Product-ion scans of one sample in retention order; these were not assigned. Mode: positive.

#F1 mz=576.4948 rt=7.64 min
# m/z	Abund
146.022	33
179.099	41
197.844	41
205.960	39
219.168	61
225.212	36
243.936	39
245.112	38
246.966	38
257.232	41
259.169	42
260.057	34
264.090	46
264.113	41
279.175	36
282.070	60
285.245	33
298.306	59
299.307	39
304.261	35
305.214	38
314.179	44
347.171	38
358.080	37
359.252	40
362.392	36
365.102	34
393.187	41
394.921	43
405.167	34
428.122	46
463.172	44
530.959	34
564.678	45
572.353	58
576.499	100

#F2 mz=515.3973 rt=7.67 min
# m/z	Abund
67.918	4
91.048	4
149.007	4
167.019	5
222.091	5
226.941	4
228.202	5
235.033	4
240.145	4
244.173	4
273.112	4
314.268	4
320.064	5
326.237	5
331.212	12
336.318	5
349.969	5
350.255	100
350.337	5
350.693	5
350.757	35
350.883	5
351.258	13
351.763	12
352.252	7
353.261	5
359.272	4
359.779	5
360.271	4
370.769	5
387.243	8
437.135	4
454.246	4
463.948	4
513.066	5
513.340	4

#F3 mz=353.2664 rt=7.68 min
# m/z	Abund
78.991	14
85.889	15
112.023	18
112.983	15
125.128	20
126.017	14
130.995	55
132.008	15
133.990	15
134.987	20
139.065	13
149.007	25
151.103	13
158.993	18
167.020	15
175.172	20
221.149	13
223.050	21
233.045	14
236.162	14
255.067	14
262.125	15
263.964	18
269.239	14
276.125	13
295.189	16
296.190	25
297.216	16
313.197	24
313.894	17
314.144	19
314.207	23
331.211	100
333.217	27
342.233	16
349.221	17

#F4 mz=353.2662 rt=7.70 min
# m/z	Abund
56.078	19
97.091	23
98.967	26
103.016	35
113.026	30
117.011	20
121.064	24
123.034	26
123.971	23
131.001	49
131.041	25
138.864	29
149.015	27
150.014	22
158.965	26
163.108	22
164.813	24
165.091	21
167.022	21
223.068	21
230.217	19
266.112	22
280.264	30
286.194	20
295.188	65
296.202	20
297.182	26
313.201	79
313.285	22
314.201	44
318.202	26
326.367	21
331.214	100
332.215	37
332.247	26
335.210	36

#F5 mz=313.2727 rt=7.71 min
# m/z	Abund
95.081	100
108.043	39
109.094	35
131.002	36
141.064	31
161.087	21
163.085	45
189.155	40
210.139	29
210.234	5
221.022	11
253.202	52
263.076	32
287.147	7

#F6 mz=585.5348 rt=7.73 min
# m/z	Abund
107.967	3
109.871	4
133.823	3
171.107	3
206.850	3
238.023	3
256.263	5
257.303	4
263.952	3
271.288	5
276.206	3
284.265	3
284.290	12
294.169	3
295.074	4
301.143	3
304.109	4
304.260	100
305.263	24
312.300	3
344.151	3
351.199	3
396.703	3
431.183	3

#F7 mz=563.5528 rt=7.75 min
# m/z	Abund
97.099	14
115.088	6
121.092	7
123.109	12
135.114	6
139.138	12
149.125	11
150.151	9
151.142	10
151.968	6
163.140	7
165.160	10
167.173	10
170.150	11
181.152	11
199.182	8
209.188	7
212.205	6
213.210	9
240.228	13
247.237	24
248.237	11
256.262	29
257.264	10
258.263	12
265.252	20
266.250	13
282.149	6
282.277	100
283.278	22
284.286	13
288.920	7
290.057	6
320.243	6
419.375	6
560.439	18

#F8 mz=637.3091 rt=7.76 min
# m/z	Abund
108.076	8
200.031	7
237.038	8
293.166	8
295.101	6
304.253	12
314.282	7
337.021	13
337.747	9
338.029	8
351.169	7
351.251	7
353.264	55
356.284	7
359.177	8
371.287	8
376.222	7
393.082	17
399.482	8
449.150	6
451.009	7
469.122	8
501.450	7
515.984	7
525.179	45
525.281	7
526.179	17
527.194	7
572.750	8
580.930	7
581.242	100
582.038	10
582.248	27
583.247	11
619.841	6
637.307	45

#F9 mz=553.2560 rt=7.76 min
# m/z	Abund
157.055	9
158.960	8
167.921	8
175.146	7
208.070	10
214.917	10
217.153	8
220.946	11
232.930	7
251.158	9
256.165	10
265.129	6
265.246	9
270.273	8
271.170	9
271.278	7
277.092	6
281.061	13
284.275	9
284.302	8
355.079	6
370.935	9
393.243	8
404.736	9
419.178	14
419.677	8
421.133	7
425.144	10
435.407	11
468.197	9
475.249	9
490.326	9
519.239	7
520.327	7
550.626	8
553.255	100

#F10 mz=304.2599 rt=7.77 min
# m/z	Abund
77.098	29
112.057	27
113.051	100
117.093	14
117.148	13
130.072	32
174.893	23
202.084	30
207.047	31
228.241	31
246.935	21
264.935	22
278.163	25
284.292	19
284.318	38
287.889	32

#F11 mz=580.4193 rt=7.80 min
# m/z	Abund
64.051	8
164.080	9
208.133	8
219.168	7
230.154	7
246.138	6
254.092	8
256.257	20
265.139	9
284.292	6
291.155	9
293.162	8
296.246	6
304.904	7
319.090	6
323.229	6
328.155	7
331.211	8
340.961	7
357.117	8
362.104	7
369.173	9
374.090	6
386.854	6
422.297	7
476.415	6
485.798	6
511.371	7
521.107	8
537.479	6
552.004	7
561.487	7
569.397	10
578.495	7
578.711	6
580.416	100

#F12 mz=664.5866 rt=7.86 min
# m/z	Abund
115.106	10
132.897	7
134.110	7
159.093	9
184.069	7
190.166	8
254.238	7
265.959	6
272.064	8
297.727	8
304.259	25
305.265	11
306.274	10
307.208	7
327.950	7
333.253	8
341.126	9
369.219	7
378.962	8
380.288	9
381.293	100
382.297	56
384.195	8
385.231	11
386.240	9
395.317	8
415.854	7
457.321	9
475.435	8
505.150	7
505.467	7
552.327	8
642.355	8
661.299	7
661.483	9
662.560	7

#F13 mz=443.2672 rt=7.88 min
# m/z	Abund
113.055	18
132.061	24
163.025	24
176.994	11
185.059	13
190.948	6
210.961	13
211.103	15
218.048	15
226.046	15
226.250	16
241.204	12
256.263	20
301.246	15
310.211	21
319.816	14
323.225	48
324.228	18
327.216	22
330.687	19
341.231	81
341.678	6
342.230	24
352.758	17
353.155	18
359.243	100
360.166	6
360.244	32
361.254	23
377.250	21
378.260	22
378.757	22
383.231	18
383.278	16
385.271	12
441.238	12

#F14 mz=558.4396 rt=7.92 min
# m/z	Abund
112.020	31
119.843	22
173.072	25
184.210	25
220.091	35
223.047	35
233.188	27
245.151	58
250.172	37
256.258	81
257.261	28
267.118	26
288.913	22
300.901	27
301.118	22
302.293	28
309.139	31
322.239	27
341.310	25
342.310	30
346.131	33
359.237	35
360.109	21
368.699	29
378.219	33
378.284	96
381.291	22
397.273	25
419.244	30
433.279	34
433.308	23
466.192	42
486.078	23
542.403	25
554.250	23
558.433	100

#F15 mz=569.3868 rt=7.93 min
# m/z	Abund
135.073	20
167.987	20
182.050	20
193.810	27
209.101	20
225.042	32
226.959	30
260.006	26
260.931	23
274.904	24
277.168	30
277.228	20
278.182	24
279.189	46
280.192	60
284.295	21
285.101	24
295.196	36
313.185	70
326.151	27
327.150	61
327.302	28
328.152	25
329.173	100
330.185	30
331.907	24
357.234	20
364.885	22
408.937	20
423.311	20
431.335	27
465.247	19
507.325	29
523.804	22
527.215	21
550.285	20

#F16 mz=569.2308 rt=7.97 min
# m/z	Abund
110.013	12
196.023	15
226.953	16
228.024	20
228.127	13
237.108	13
256.272	12
276.175	14
277.176	52
278.189	13
279.192	26
280.203	12
284.298	12
288.922	11
313.168	24
316.277	17
317.113	15
327.150	26
327.287	13
328.151	14
329.177	34
330.171	18
331.175	12
331.218	15
349.224	15
350.240	14
359.246	12
374.679	13
381.309	14
415.151	13
421.226	12
449.138	13
540.412	12
556.284	13
567.309	12
569.226	100

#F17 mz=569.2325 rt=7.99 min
# m/z	Abund
88.891	29
94.877	40
107.079	43
125.126	31
171.096	31
178.086	36
203.021	26
232.912	38
252.108	35
257.261	31
264.245	27
277.169	92
278.169	31
279.188	95
280.201	35
282.102	28
317.198	35
323.172	28
326.924	28
327.158	100
328.162	26
329.167	46
330.186	52
331.161	34
332.302	28
398.273	28
419.326	26
427.234	27
431.252	29
447.234	26
466.454	26
478.319	33
542.143	29
548.150	28
556.895	29
567.603	40

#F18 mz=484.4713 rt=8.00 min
# m/z	Abund
97.078	14
127.072	18
129.983	17
143.876	18
163.057	13
169.044	16
173.090	14
181.951	14
184.869	14
200.196	44
201.202	21
227.199	19
228.227	86
229.234	15
241.217	17
244.235	15
255.226	17
256.255	13
257.239	17
262.918	20
269.005	17
276.877	13
283.260	44
284.264	29
302.297	19
311.292	47
312.289	13
318.983	18
341.234	28
342.240	15
359.249	13
359.275	16
381.290	19
439.176	16
482.456	22
484.469	100

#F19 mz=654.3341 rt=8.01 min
# m/z	Abund
122.091	24
133.080	11
137.048	11
158.958	14
176.098	15
226.943	18
251.060	14
257.092	12
296.294	13
297.151	12
328.318	20
329.920	11
331.208	12
341.230	13
356.772	12
381.304	14
393.082	15
395.277	13
403.232	11
406.964	11
416.272	11
438.263	11
525.185	16
526.189	12
553.262	12
555.398	12
580.263	13
581.244	100
582.245	54
583.247	28
637.302	92
637.634	13
638.307	60
639.308	19
640.320	14
652.373	12

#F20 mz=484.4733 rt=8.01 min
# m/z	Abund
97.070	17
98.971	17
163.141	14
172.970	19
181.187	18
191.859	17
200.195	59
201.214	12
218.206	13
228.228	100
229.232	29
230.239	16
237.145	16
241.210	14
246.240	17
247.251	12
249.986	16
255.227	19
257.263	27
270.274	13
281.891	14
283.261	72
284.258	29
284.306	18
285.265	15
311.289	57
312.297	39
323.222	19
341.225	17
342.259	17
354.700	15
360.266	20
362.241	15
389.802	17
463.319	13
484.471	96

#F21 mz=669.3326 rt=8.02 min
# m/z	Abund
111.105	33
138.093	36
149.019	32
181.021	38
241.065	34
283.110	28
284.261	31
311.259	29
313.225	35
335.217	32
341.295	32
349.262	36
355.176	31
362.098	29
366.655	37
369.182	95
381.325	32
382.293	40
387.147	34
394.170	32
410.133	33
413.176	27
428.176	32
491.284	28
495.245	29
501.169	34
551.495	30
557.203	29
567.262	34
613.262	100
613.349	34
614.279	47
614.369	37
653.285	43
655.288	29
669.339	62

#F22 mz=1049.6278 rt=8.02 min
# m/z	Abund
62.988	33
203.050	25
327.064	19
381.290	22
411.088	22
413.270	51
413.306	16
413.467	8
414.260	28
418.865	20
453.292	21
482.117	14
540.292	9
567.296	15
591.314	17
620.688	21
659.276	24
659.333	20
660.273	15
661.301	15
661.398	15
670.316	17
691.177	16
691.312	100
692.312	69
692.367	16
693.301	23
693.334	36
694.414	11
695.505	24
697.090	9
762.593	21
792.532	15
853.362	17
988.013	16
1028.505	10

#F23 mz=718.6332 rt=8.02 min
# m/z	Abund
119.080	11
133.080	12
212.229	12
213.117	13
219.820	11
220.097	10
226.945	11
235.146	13
279.116	9
288.920	12
313.239	9
325.268	10
331.360	9
356.914	10
360.181	10
360.321	33
361.317	29
362.302	9
363.325	12
365.106	10
365.182	9
376.855	10
381.294	100
382.219	9
382.296	32
383.313	12
384.299	11
447.840	9
448.923	12
501.236	13
603.998	9
621.526	9
635.320	11
657.760	13
659.307	11
715.149	10

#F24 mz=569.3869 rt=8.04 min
# m/z	Abund
141.157	11
147.097	11
171.078	16
205.153	19
223.127	12
245.752	14
254.899	12
263.202	12
269.126	16
275.148	12
277.174	100
278.184	14
279.186	32
280.194	12
281.196	14
283.270	15
300.267	14
301.195	12
303.263	12
311.288	11
326.069	11
327.159	63
328.161	25
329.137	12
329.174	25
329.249	15
330.171	25
365.114	17
378.223	20
378.792	14
491.260	15
493.012	13
523.172	12
561.294	17
567.383	12
569.384	45

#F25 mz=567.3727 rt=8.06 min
# m/z	Abund
84.894	23
97.091	20
107.018	18
142.842	16
145.036	17
153.174	18
158.960	15
186.105	16
195.971	16
208.081	19
219.118	18
263.141	20
264.158	15
277.174	100
277.990	23
278.182	16
279.146	18
279.190	80
280.198	18
280.223	15
282.286	16
285.292	27
299.261	18
311.123	16
327.156	57
328.150	18
329.176	38
330.173	17
345.676	21
357.219	15
359.245	15
402.964	15
421.235	17
522.439	20
559.184	18
565.359	16

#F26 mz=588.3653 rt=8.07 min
# m/z	Abund
151.069	22
158.963	27
183.174	23
191.124	22
278.916	30
282.072	19
284.288	24
294.161	27
307.271	23
313.270	22
360.313	24
367.242	22
376.260	25
381.294	22
383.188	25
393.097	22
407.225	20
409.153	25
445.146	21
458.237	22
471.318	29
473.095	20
523.467	24
546.321	23
551.494	49
552.497	31
565.392	26
568.325	20
568.386	23
571.188	23
584.190	23
585.436	31
585.590	20
586.182	20
586.468	100
586.546	33

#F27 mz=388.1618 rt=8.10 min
# m/z	Abund
100.074	13
105.061	15
110.033	13
117.063	13
133.094	13
147.112	100
148.114	15
149.015	35
150.021	19
161.125	13
189.159	16
255.159	16
268.985	16
306.183	13
324.331	13
328.072	15
331.165	13
344.212	14
348.295	14
355.243	14
356.155	19
359.244	20
365.140	32
368.447	15
369.165	14
374.141	32
375.214	15
385.258	14
386.255	16
386.290	16

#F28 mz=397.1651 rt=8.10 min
# m/z	Abund
147.110	68
148.117	32
189.154	51
199.074	22
223.041	23
254.156	24
261.201	26
262.911	22
321.314	26
323.240	23
347.127	23
351.328	30
356.144	24
358.197	20
365.149	100
365.748	30
366.140	26
367.188	26
368.134	29
377.430	25
378.280	31
378.788	21
379.280	25
382.997	42
395.229	28
395.265	25

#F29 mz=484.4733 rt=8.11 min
# m/z	Abund
49.001	7
77.900	6
79.085	6
151.061	6
169.808	6
199.164	5
200.195	72
200.222	6
201.199	8
227.212	6
228.228	95
229.235	18
246.238	8
246.258	6
247.242	6
255.228	13
256.234	8
256.257	20
257.263	5
270.277	9
281.711	5
282.844	6
283.259	84
284.262	18
311.291	56
311.333	7
312.287	13
312.311	5
327.223	5
339.819	6
343.253	7
375.166	7
419.273	5
423.667	6
475.304	6
484.471	100

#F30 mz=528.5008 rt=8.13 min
# m/z	Abund
119.076	41
132.095	35
147.118	40
158.018	42
161.092	28
164.085	43
191.072	29
200.965	30
201.199	44
203.055	61
205.081	43
235.118	34
244.223	92
250.165	25
256.262	34
272.253	43
273.256	25
283.258	55
311.286	96
313.277	30
321.051	34
328.317	26
331.146	26
341.228	28
347.090	30
350.054	31
355.206	38
359.241	36
379.128	35
410.140	31
443.191	45
495.248	36
512.473	31
526.292	33
526.699	30
528.493	100

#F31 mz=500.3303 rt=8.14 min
# m/z	Abund
100.074	45
109.090	48
135.988	46
137.129	46
139.006	55
140.073	59
170.111	46
182.058	47
191.022	60
222.943	57
226.225	78
226.946	83
235.243	56
292.906	48
299.251	54
301.121	62
333.162	46
378.900	66
379.124	52
381.289	61
391.122	58
392.099	70
403.191	54
409.133	100
427.151	84
440.974	62
443.262	49
445.208	50
449.150	49
456.228	54
461.235	49
481.452	59
487.315	55
497.280	74
497.352	49
498.484	63

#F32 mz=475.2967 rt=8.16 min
# m/z	Abund
105.890	16
150.091	19
153.045	19
163.103	19
163.975	16
210.063	13
222.176	13
229.149	13
241.107	16
251.041	55
254.996	16
269.049	16
271.945	14
283.252	11
297.047	15
299.149	8
304.806	11
307.105	54
308.110	18
313.195	16
350.213	18
355.757	13
363.168	100
364.177	27
364.227	19
371.159	18
374.228	10
377.278	15
381.195	13
394.884	12
413.280	15
439.425	14
457.273	11
472.341	13
472.373	17
473.366	36

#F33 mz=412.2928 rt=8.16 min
# m/z	Abund
110.096	40
112.075	55
119.080	30
147.110	37
148.051	47
171.002	36
191.019	33
191.099	33
203.142	36
231.093	37
241.042	34
251.145	36
259.938	30
262.920	31
269.226	30
271.132	43
273.055	35
281.223	40
284.177	25
284.979	36
299.251	42
300.252	35
301.112	87
301.135	100
302.133	98
302.961	21
310.957	25
319.135	33
335.100	42
353.213	34
357.146	31
359.123	27
370.201	30
372.959	29
409.829	40
410.478	38

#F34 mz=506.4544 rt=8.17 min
# m/z	Abund
135.068	23
200.195	63
211.062	28
225.218	27
228.227	79
229.235	34
230.231	27
245.154	35
256.262	22
294.126	29
299.948	28
302.988	21
317.190	33
321.121	28
324.231	18
338.349	22
342.228	25
343.990	24
346.974	21
351.812	28
359.428	26
360.245	26
363.191	44
368.221	31
376.182	26
377.170	21
377.247	31
378.771	26
385.801	29
394.473	29
404.946	30
412.274	21
445.149	32
447.250	26
467.287	29
506.450	100

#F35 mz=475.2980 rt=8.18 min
# m/z	Abund
152.996	11
171.010	12
187.018	15
189.061	13
212.837	11
216.045	14
225.030	13
245.121	14
250.905	14
251.043	84
252.046	25
253.043	10
268.994	13
295.199	12
307.107	100
308.107	15
309.114	16
316.227	11
325.116	13
339.144	14
362.051	12
362.979	12
363.166	50
363.205	10
364.170	19
369.157	11
375.233	13
397.260	13
417.193	9
420.238	10
452.813	9
472.362	17
472.390	13
473.167	10
473.341	12
473.371	22

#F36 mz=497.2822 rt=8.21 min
# m/z	Abund
95.079	48
111.107	47
128.063	54
140.064	47
176.882	44
192.977	48
245.162	68
255.144	72
256.263	45
256.805	48
261.153	61
263.163	70
264.061	57
269.171	49
270.274	54
282.073	99
283.262	88
294.113	60
299.245	45
301.215	57
311.285	52
313.261	47
313.284	60
332.190	47
337.231	55
344.089	48
356.092	56
358.190	47
362.112	51
366.194	50
379.125	75
409.161	100
412.137	53
436.744	53
441.215	68
442.214	55

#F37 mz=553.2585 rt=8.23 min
# m/z	Abund
119.083	33
133.083	36
221.928	35
223.065	54
239.135	31
244.235	30
245.157	31
256.259	40
257.249	34
265.249	30
266.131	34
273.136	32
286.004	53
295.191	42
296.175	32
297.081	38
297.206	30
299.057	60
301.211	43
312.324	31
313.199	49
314.208	30
326.949	41
329.957	33
330.945	35
331.211	100
335.211	29
351.978	33
355.066	84
356.071	86
358.077	36
378.297	31
378.783	30
403.280	29
419.189	34
533.273	30

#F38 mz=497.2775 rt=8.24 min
# m/z	Abund
123.111	27
155.009	26
209.110	25
222.103	40
241.151	30
242.250	27
256.263	36
269.246	33
271.271	26
279.203	26
280.058	30
280.244	30
282.072	57
299.264	25
307.111	25
313.197	25
327.288	26
330.170	33
339.266	25
341.226	25
345.225	25
362.098	28
365.156	29
374.103	31
379.124	47
385.149	26
409.131	29
413.274	30
430.312	27
435.142	39
441.207	54
459.136	29
460.809	25
468.563	26
495.255	25
497.278	100

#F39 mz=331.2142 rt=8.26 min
# m/z	Abund
52.920	27
106.077	31
108.072	22
110.973	38
119.078	20
120.999	31
135.112	32
175.062	23
183.854	25
188.911	23
211.094	23
212.853	19
217.118	23
218.183	18
218.854	22
233.100	35
261.143	32
268.134	4
273.770	7
287.171	15
295.199	53
295.254	9
295.740	11
295.921	6
296.195	19
297.189	26
297.221	40
313.109	16
313.172	29
313.203	54
314.201	19
315.228	23
326.964	22
331.215	100

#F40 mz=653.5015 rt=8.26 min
# m/z	Abund
141.864	24
185.164	29
226.945	24
235.155	24
246.820	25
293.173	40
312.324	32
323.223	27
324.232	38
325.264	29
329.092	26
338.343	25
341.236	100
341.273	29
342.237	62
354.925	26
359.245	92
367.277	30
369.185	25
381.294	25
385.263	26
397.274	33
400.174	42
400.974	27
414.751	31
415.270	29
421.006	32
446.987	28
467.172	25
470.800	38
520.254	28
541.190	33
608.245	29
624.307	26
651.358	41
653.498	49

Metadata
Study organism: Bacteria
MS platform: maXis
Sample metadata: health: cystic fibrosis; material: bacterial culture; method: maXis LC-MS/MS; medium: ISP2
Project: CF sputum bacterial isolates
Accession: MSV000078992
